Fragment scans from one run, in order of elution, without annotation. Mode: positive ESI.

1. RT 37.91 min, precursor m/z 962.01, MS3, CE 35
730.5344 100
492.3404 95
807.2940 87

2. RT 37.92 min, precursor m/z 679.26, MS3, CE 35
649.5726 100
614.0322 20
650.2852 18
528.4614 12
584.2971 7
658.7338 7
491.0241 6
547.4210 5
197.0621 4
612.4166 4
406.9655 4
640.1577 3
654.9988 3
395.4384 3
360.8935 2
569.5745 2
614.7343 2
652.5385 2

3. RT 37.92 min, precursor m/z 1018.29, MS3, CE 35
920.2245 100
973.4910 51
875.8995 35
524.2882 27
909.6520 23
811.5632 23
559.6132 22
720.5662 20
702.3938 16
921.1216 11
879.5027 9
974.1360 8
1005.0565 7
425.5769 7
621.4189 7
980.5874 6
525.1071 6
523.5472 6

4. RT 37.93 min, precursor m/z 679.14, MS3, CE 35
649.4754 100
613.8259 30
528.5198 30
428.2788 20
360.9133 14
608.8894 13
650.1307 11
615.7142 8
650.8500 7
614.7465 7
524.1657 6
617.2882 5
584.0338 5
483.8209 5
201.2091 4
608.2131 4
360.1600 3
616.3773 3

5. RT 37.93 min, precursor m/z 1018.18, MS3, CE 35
919.9767 100
720.4857 29
973.7109 28
911.0739 16
524.3932 14
736.7914 14
779.5725 11
858.3654 10
920.7566 9
702.7215 9
875.8700 8
425.6667 7
804.6676 6
1009.2295 5
559.5406 5
807.8210 5
337.1012 5
621.5530 4

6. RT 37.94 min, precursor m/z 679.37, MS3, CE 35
649.7197 100
584.3109 37
613.9938 36
528.3463 13
658.2776 12
569.4899 11
428.3345 11
658.9979 9
640.8731 9
608.1486 5
652.1686 4
606.9140 4
575.0048 4
529.5163 4
640.2235 4
197.0263 4
663.8668 3
621.5569 3

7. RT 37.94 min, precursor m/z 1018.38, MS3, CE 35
920.3490 100
973.9226 27
875.6954 25
524.5002 22
909.6880 22
720.5693 15
911.6394 15
980.4136 14
811.5837 10
354.3956 10
921.3317 9
379.8634 7
972.6541 7
965.3262 7
603.4993 6
785.5723 5
676.7782 5
888.5240 5

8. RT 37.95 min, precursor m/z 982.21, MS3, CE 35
955.6722 100
919.4908 92
969.4402 77
679.4073 51
850.3885 33
948.1182 32
947.1676 30
887.7251 27
839.7463 12

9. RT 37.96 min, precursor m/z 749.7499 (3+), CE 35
679.2610 100
1018.3584 53
910.6780 30
1993.9158 26
1996.2311 24
1986.4167 24
720.2191 22
1991.2638 21
1015.8957 21
649.5235 17
920.1025 13
1999.2135 13
1923.3607 11
658.3817 11
973.8030 9
528.4995 6
736.3106 6
932.5195 6

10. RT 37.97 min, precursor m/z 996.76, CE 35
980.3999 100
984.1322 50
978.1504 49
976.4305 45
982.8887 41
974.0469 35
981.3795 33
939.3491 25
982.0225 22
985.9255 18
968.8243 17
954.9369 17
964.3606 15
923.6461 15
959.8699 14
947.4951 14
967.7072 13
955.9572 13

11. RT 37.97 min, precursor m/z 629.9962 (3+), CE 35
797.3124 100
854.2773 63
825.8007 36
618.2134 9
719.2246 9
609.9018 6
845.2270 6
640.1907 6
562.0520 5
668.7084 5
747.4172 5
590.6080 5
440.0123 5
610.5023 5
748.1324 4
563.9710 4
569.8338 4
296.0866 4

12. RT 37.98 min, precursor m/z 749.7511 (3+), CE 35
1998.1614 100
1991.3792 57
679.1348 48
1986.8898 41
1994.1749 21
1018.0491 14
1909.5437 13
1964.4415 12
1015.5726 12
910.5249 11
1997.2501 10
720.2114 10
919.9813 9
1976.9513 8
658.4224 8
734.9990 7
1967.8524 6
649.5844 6

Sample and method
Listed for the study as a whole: food metagenome, blank sample
Mass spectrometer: LTQ-FT (Thermo Fisher Scientific)
Sample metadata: food: Bread; organism: food metagenome
Project: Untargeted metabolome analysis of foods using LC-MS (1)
